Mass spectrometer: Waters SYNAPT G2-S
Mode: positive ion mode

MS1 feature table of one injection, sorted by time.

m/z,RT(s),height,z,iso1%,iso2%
513.2568,383,1.7e3,-,-,-
592.2757,383,1.7e3,-,-,-
672.3333,383,1.7e3,-,-,-
285.1201,383,1.2e3,-,-,-
558.2707,383,1.2e3,-,-,-
208.9435,383,9.6e2,-,-,-
602.3139,386,2.8e3,-,-,-
587.2902,386,2.6e3,-,-,-
533.2760,386,2.4e3,-,-,-
662.3158,386,1.9e3,-,-,-
554.2697,386,1.8e3,-,-,-
558.2804,386,1.5e3,-,-,-
215.1251,390,5.7e3,-,-,-
581.2869,390,5.4e3,-,-,-
303.1077,390,4.3e3,-,-,-
832.4064,390,3.7e3,3,149,-
658.3141,390,3.1e3,-,-,-
474.2362,390,2.3e3,-,-,-
577.3022,390,2.0e3,-,-,-
655.3459,390,1.8e3,-,-,-
547.2777,390,1.7e3,-,-,-
191.9400,390,1.6e3,-,-,-
137.9875,390,1.6e3,-,-,-
632.3007,390,1.4e3,-,-,-
709.3560,390,1.3e3,-,-,-
705.3321,390,1.3e3,-,-,-
781.7109,395,5.4e3,3,109,-
759.7275,395,4.7e3,3,137,-
789.0377,395,4.2e3,-,-,-
563.2866,395,4.1e3,-,-,-
789.7059,395,3.6e3,-,-,-
774.3845,395,2.7e3,3,124,-
409.2020,395,1.8e3,-,-,-
833.4107,395,1.3e3,-,-,-
668.3302,395,1.0e3,-,-,-
638.3366,399,6.6e3,-,-,-
685.3404,399,6.4e3,-,-,-
788.8791,399,2.8e3,1,42,-
713.3208,399,2.1e3,1,71,-
651.3340,399,1.5e3,-,-,-
527.7569,404,6.6e3,-,-,-
609.2901,404,4.7e3,-,-,-
516.7631,404,3.8e3,-,-,-
632.3097,404,3.2e3,1,54,-
669.3338,404,2.5e3,-,-,-
630.2991,404,1.9e3,-,-,-
680.3513,404,1.9e3,-,-,-
611.3011,404,1.9e3,-,-,-
682.3113,404,1.7e3,-,-,-
710.3434,404,1.7e3,-,-,-
586.2791,404,1.5e3,-,-,-
844.4064,404,1.5e3,-,-,-
504.2776,408,4.2e3,-,-,-
694.3440,408,2.3e3,-,-,-
675.3361,408,2.1e3,-,-,-
631.2974,408,1.9e3,-,-,-
301.0742,408,1.7e3,-,-,-
583.2853,408,1.7e3,-,-,-
676.3203,408,1.6e3,-,-,-
653.3364,408,1.5e3,-,-,-
167.9170,408,1.4e3,-,-,-
790.3851,413,4.2e3,-,-,-
763.3711,413,3.6e3,-,-,-
779.3866,413,2.8e3,-,-,-
653.2827,413,2.7e3,1,54,-
702.3223,413,2.5e3,-,-,-
594.2832,413,2.3e3,-,-,-
790.3698,413,2.1e3,-,-,-
601.2881,413,1.8e3,-,-,-
788.8955,413,1.8e3,-,-,-
628.3143,413,1.8e3,-,-,-
840.4054,413,1.4e3,-,-,-
580.2973,416,4.8e3,-,-,-
639.3212,416,3.2e3,-,-,-
708.3643,416,2.5e3,-,-,-
511.2652,416,2.4e3,-,-,-
648.2938,416,1.6e3,-,-,-
642.3175,416,1.6e3,-,-,-
686.3474,416,1.6e3,-,-,-
793.9779,416,1.5e3,-,-,-
567.3016,416,1.5e3,-,-,-
681.3488,420,7.5e3,-,-,-
788.1545,420,6.7e3,-,-,-
681.4877,420,5.9e3,-,-,-
596.3066,420,5.1e3,-,-,-
794.9011,420,3.7e3,-,-,-
795.0706,420,3.1e3,-,-,-
620.3096,420,3.0e3,2,50,-
697.3418,420,2.5e3,-,-,-
636.3284,420,1.9e3,-,-,-
750.3626,420,1.8e3,-,-,-
420.0391,420,1.6e3,-,-,-
653.3095,425,2.5e3,-,-,-
783.3795,425,2.2e3,-,-,-
660.3205,425,2.0e3,-,-,-
698.3441,425,2.0e3,-,-,-
703.3449,425,1.9e3,-,-,-
696.3509,425,1.8e3,-,-,-
793.5753,429,4.0e3,-,-,-
596.3001,429,3.9e3,-,-,-
544.2878,429,3.6e3,-,-,-
839.0764,429,3.3e3,1,59,-
760.3740,429,2.7e3,-,-,-
745.3692,429,2.4e3,-,-,-
665.3233,429,2.0e3,-,-,-
789.9748,429,2.0e3,-,-,-
346.2210,429,2.0e3,-,-,-
769.3728,429,2.0e3,-,-,-
523.2605,429,1.5e3,-,-,-
760.1654,429,1.3e3,-,-,-
419.2298,434,7.0e3,-,-,-
793.7825,434,4.0e3,-,-,-
667.3374,434,2.5e3,-,-,-
791.5813,434,2.3e3,-,-,-
579.2756,434,1.9e3,-,-,-
694.3277,434,1.8e3,-,-,-
779.3696,434,1.5e3,-,-,-
793.1765,437,6.8e3,-,-,-
791.1744,437,3.3e3,-,-,-
767.3673,437,3.1e3,-,-,-
620.2976,437,2.7e3,-,-,-
133.0610,437,2.0e3,-,-,-
755.3699,437,1.9e3,-,-,-
688.3321,437,1.9e3,-,-,-
786.3828,437,1.8e3,-,-,-
757.3493,437,1.8e3,-,-,-
302.1952,437,1.8e3,-,-,-
736.3661,442,3.7e3,-,-,-
755.5603,442,3.4e3,-,-,-
623.3148,442,2.3e3,-,-,-
635.3077,442,2.1e3,-,-,-
509.2654,446,5.8e3,-,-,-
792.9811,446,5.3e3,-,-,-
651.8025,446,4.6e3,-,-,-
791.3710,446,4.6e3,-,-,-
836.4050,446,2.7e3,-,-,-
772.3717,446,2.2e3,-,-,-
717.3660,446,1.8e3,-,-,-
692.7914,450,5.5e3,-,-,-
640.8117,450,3.7e3,-,-,-
573.2958,450,2.8e3,-,-,-
690.3443,450,2.7e3,-,-,-
783.8452,450,2.0e3,-,-,-
668.3417,455,7.0e3,-,-,-
707.3585,455,6.2e3,-,-,-
618.9396,455,6.2e3,-,-,-
707.6496,455,6.1e3,-,-,-
562.2930,455,6.0e3,-,-,-
621.8142,455,5.3e3,-,-,-
701.9260,455,5.2e3,-,-,-
585.2975,455,4.8e3,-,-,-
801.3951,455,4.7e3,-,-,-
603.3107,455,4.7e3,-,-,-
598.3041,455,4.3e3,-,-,-
608.3072,455,3.4e3,-,-,-
611.3132,455,3.1e3,-,-,-
717.3477,455,3.0e3,1,74,-
617.3028,455,2.7e3,-,-,-
690.3505,455,2.6e3,-,-,-
756.3648,455,2.5e3,-,-,-
705.7844,455,2.3e3,-,-,-
597.3009,455,2.2e3,-,-,-
626.3117,455,2.1e3,-,-,-
619.1895,458,7.6e3,-,-,-
707.7884,458,4.4e3,-,-,-
707.5060,458,4.4e3,-,-,-
774.3916,458,4.1e3,-,-,-
699.3229,458,3.4e3,-,-,-
619.5668,458,3.0e3,-,-,-
711.3362,458,2.6e3,-,-,-
775.3753,458,2.1e3,-,-,-
834.4001,458,1.8e3,-,-,-
606.4430,464,6.8e3,-,-,-
606.5689,464,6.2e3,-,-,-
598.8043,464,6.0e3,-,-,-
694.3491,464,5.2e3,-,-,-
702.6422,464,4.7e3,-,-,-
641.3174,464,4.3e3,-,-,-
661.5362,464,3.6e3,-,-,-
733.3644,464,3.5e3,-,-,-
729.3559,464,2.8e3,-,-,-
571.2926,464,2.2e3,-,-,-
643.3230,464,2.1e3,-,-,-
825.0791,464,2.0e3,-,-,-
810.4101,464,1.6e3,-,-,-
684.3415,467,6.8e3,1,65,-
819.4115,467,6.4e3,1,36,-
749.3834,467,6.1e3,-,-,-
699.7840,467,6.1e3,-,-,-
681.4911,467,5.1e3,-,-,-
703.7853,467,5.1e3,-,-,-
596.3050,467,5.0e3,-,-,-
680.7689,467,5.0e3,-,-,-
635.3199,467,4.7e3,1,49,-
697.3513,467,3.9e3,-,-,-
596.1804,467,3.9e3,-,-,-
705.3592,467,3.9e3,-,-,-
656.3429,467,3.3e3,-,-,-
601.3103,467,3.2e3,-,-,-
777.3930,467,2.9e3,-,-,-
612.3106,467,2.9e3,-,-,-
674.3297,467,2.9e3,-,-,-
662.3264,467,2.6e3,-,-,-
616.3078,467,2.6e3,-,-,-
730.3711,467,2.6e3,-,-,-
801.3817,472,6.6e3,-,-,-
699.3502,472,5.9e3,-,-,-
670.3431,472,3.6e3,-,-,-
610.3161,472,2.8e3,-,-,-
726.3399,472,2.8e3,-,-,-
595.2947,472,2.2e3,-,-,-
674.3513,472,1.8e3,-,-,-
847.8942,476,6.8e3,2,99,-
566.2948,476,5.7e3,-,-,-
794.5741,476,4.6e3,-,-,-
725.3491,476,3.5e3,-,-,-
586.3021,476,2.9e3,-,-,-
714.3595,476,2.7e3,-,-,-
711.3565,476,2.5e3,-,-,-
717.3633,480,4.7e3,-,-,-
594.9436,480,4.4e3,-,-,-
791.3814,480,4.0e3,-,-,-
660.3290,480,4.0e3,-,-,-
688.3330,480,3.5e3,-,-,-
683.3365,480,3.3e3,-,-,-
702.3297,480,3.1e3,-,-,-
827.3999,480,2.9e3,-,-,-
647.3231,480,2.8e3,-,-,-
593.2981,480,2.4e3,-,-,-
653.3146,485,3.8e3,-,-,-
825.9092,485,3.2e3,-,-,-
692.3372,485,2.8e3,-,-,-
844.4078,485,2.7e3,-,-,-
706.3550,485,2.5e3,-,-,-
623.3115,485,1.6e3,-,-,-
688.3475,488,6.1e3,-,-,-
789.7738,488,4.1e3,-,-,-
832.3992,488,3.4e3,-,-,-
683.3574,488,2.9e3,-,-,-
836.9016,488,2.5e3,-,-,-
653.3258,488,2.5e3,-,-,-
724.3480,488,2.2e3,-,-,-
133.0610,488,2.0e3,-,-,-
609.3131,493,6.5e3,-,-,-
492.2578,493,4.7e3,-,-,-
547.2789,493,4.4e3,-,-,-
624.3120,493,4.1e3,-,-,-
827.1371,493,3.7e3,-,-,-
647.8192,493,2.9e3,-,-,-
755.3561,493,2.9e3,-,-,-
734.3649,493,2.4e3,-,-,-
820.3811,493,2.3e3,-,-,-
552.2826,493,1.7e3,-,-,-
816.4061,493,1.6e3,-,-,-
636.8264,497,4.1e3,-,-,-
631.3314,497,4.0e3,-,-,-
736.3692,497,3.9e3,-,-,-
638.3213,497,3.7e3,-,-,-
814.4020,497,2.3e3,-,-,-
785.3723,497,2.2e3,-,-,-
843.4075,497,1.7e3,-,-,-
605.3173,497,1.7e3,-,-,-
742.3369,497,1.6e3,-,-,-
748.3648,502,3.1e3,-,-,-
830.3748,502,2.9e3,-,-,-
112.9558,502,2.5e3,-,-,-
775.3945,502,2.4e3,-,-,-
773.3661,502,2.2e3,-,-,-
735.3658,502,2.1e3,-,-,-
845.3888,502,2.1e3,-,-,-
629.3267,502,2.0e3,-,-,-
140.0680,502,1.7e3,-,-,-
775.3539,502,1.6e3,-,-,-
727.0209,506,7.5e3,-,-,-
795.3893,506,4.0e3,1,48,-
721.3436,506,2.7e3,-,-,-
685.3529,506,2.3e3,-,-,-
808.4097,506,2.0e3,-,-,-
778.3591,506,1.9e3,-,-,-
654.3136,509,3.6e3,-,-,-
826.4052,509,3.5e3,-,-,-
649.3329,509,2.6e3,-,-,-
709.3622,509,2.4e3,-,-,-
673.3489,509,2.2e3,-,-,-
130.9662,509,1.9e3,-,-,-
790.0531,509,1.4e3,-,-,-
747.3679,514,7.5e3,3,111,-
784.3840,514,6.2e3,1,57,32
707.3480,514,3.4e3,-,-,-
753.3775,514,2.6e3,-,-,-
561.2979,514,2.3e3,-,-,-
833.3894,514,2.3e3,-,-,-
706.3416,514,2.2e3,-,-,-
761.3550,514,1.9e3,-,-,-
781.4047,514,1.9e3,-,-,-
839.4188,514,1.6e3,-,-,-
821.4026,518,3.4e3,-,-,-
825.3749,518,2.2e3,-,-,-
684.3455,518,1.8e3,-,-,-
828.4007,518,1.6e3,-,-,-
625.3110,518,1.6e3,-,-,-
699.3409,523,3.4e3,-,-,-
835.4017,523,3.2e3,-,-,-
797.3672,523,2.9e3,-,-,-
740.3582,523,2.7e3,-,-,-
650.3290,523,2.7e3,-,-,-
751.3569,523,2.6e3,-,-,-
721.3640,523,2.4e3,-,-,-
710.3477,523,2.4e3,-,-,-
629.3155,523,2.3e3,-,-,-
800.3712,523,2.0e3,-,-,-
734.3334,523,1.6e3,-,-,-
779.3754,527,5.1e3,-,-,-
726.3376,527,3.3e3,-,-,-
229.1405,527,3.1e3,-,-,-
816.3900,527,2.8e3,-,-,-
764.3961,527,2.3e3,-,-,-
759.3895,527,2.3e3,-,-,-
671.3351,527,2.1e3,-,-,-
709.3397,527,2.0e3,-,-,-
662.3379,527,1.8e3,-,-,-
795.8871,527,1.7e3,-,-,-
722.0227,532,4.8e3,-,-,-
713.3542,532,4.4e3,-,-,-
720.3466,532,3.6e3,-,-,-
664.3318,532,3.1e3,-,-,-
744.3651,532,2.8e3,-,-,-
675.3525,532,2.7e3,-,-,-
776.3739,532,2.5e3,-,-,-
686.3384,532,2.5e3,-,-,-
676.3292,532,2.3e3,-,-,-
701.3353,532,2.3e3,-,-,-
735.3395,532,2.2e3,-,-,-
828.4197,532,2.2e3,-,-,-
824.4066,532,2.1e3,-,-,-
698.3230,532,1.9e3,-,-,-
669.3129,532,1.5e3,-,-,-
532.2727,536,6.1e3,3,144,-
639.1243,536,5.5e3,-,-,-
705.3686,536,3.6e3,-,-,-
791.3856,536,3.3e3,-,-,-
833.4139,536,2.7e3,-,-,-
844.4203,536,1.8e3,-,-,-
798.3968,539,4.4e3,1,56,-
658.3424,539,2.9e3,-,-,-
810.3844,539,2.8e3,-,-,-
639.3216,539,2.6e3,-,-,-
769.8751,539,2.4e3,-,-,-
697.3312,539,2.4e3,-,-,-
582.3066,539,2.4e3,-,-,-
700.8804,539,2.1e3,-,-,-
689.3239,539,1.9e3,-,-,-
753.3908,539,1.7e3,-,-,-
686.3866,544,5.8e3,2,64,-
113.9636,544,3.7e3,-,-,-
757.0582,544,2.5e3,-,-,-
847.3979,544,2.1e3,-,-,-
751.3805,548,3.2e3,-,-,-
777.3583,548,2.6e3,-,-,-
845.4045,548,2.5e3,-,-,-
773.3672,548,2.5e3,-,-,-
717.3514,548,2.2e3,-,-,-
679.3527,548,2.1e3,-,-,-
758.3968,548,2.1e3,-,-,-
786.3611,548,2.0e3,-,-,-
670.3337,548,1.9e3,-,-,-
730.5891,548,1.8e3,-,-,-
742.3726,548,1.6e3,-,-,-
190.9329,553,3.8e3,-,-,-
297.0575,553,3.2e3,-,-,-
721.3440,553,3.2e3,-,-,-
738.3655,553,3.1e3,-,-,-
655.3437,553,2.8e3,-,-,-
783.3793,553,2.6e3,-,-,-
710.3408,553,2.5e3,-,-,-
678.8377,553,2.0e3,-,-,-
785.7189,557,3.6e3,-,-,-
813.3970,557,2.8e3,-,-,-
677.3395,557,2.8e3,-,-,-
698.3400,557,2.7e3,-,-,-
771.3901,557,2.4e3,-,-,-
763.3632,557,2.3e3,-,-,-
731.3794,557,2.1e3,-,-,-
798.3627,557,2.0e3,-,-,-
280.0959,557,1.8e3,-,-,-
774.3483,562,4.7e3,-,-,-
815.4228,562,4.1e3,-,-,-
690.3507,562,3.2e3,-,-,-
765.3988,562,2.2e3,-,-,-
154.9822,562,1.8e3,-,-,-
841.4071,562,1.7e3,-,-,-
794.3831,565,2.4e3,-,-,-
692.3519,565,1.9e3,-,-,-
790.3928,569,4.1e3,-,-,-
784.3848,574,6.6e3,-,-,-
819.3922,583,7.5e3,-,-,-
809.6404,587,6.7e3,-,-,-
841.7648,587,6.6e3,-,-,-
768.8604,587,6.2e3,-,-,-
838.4140,592,6.2e3,-,-,-
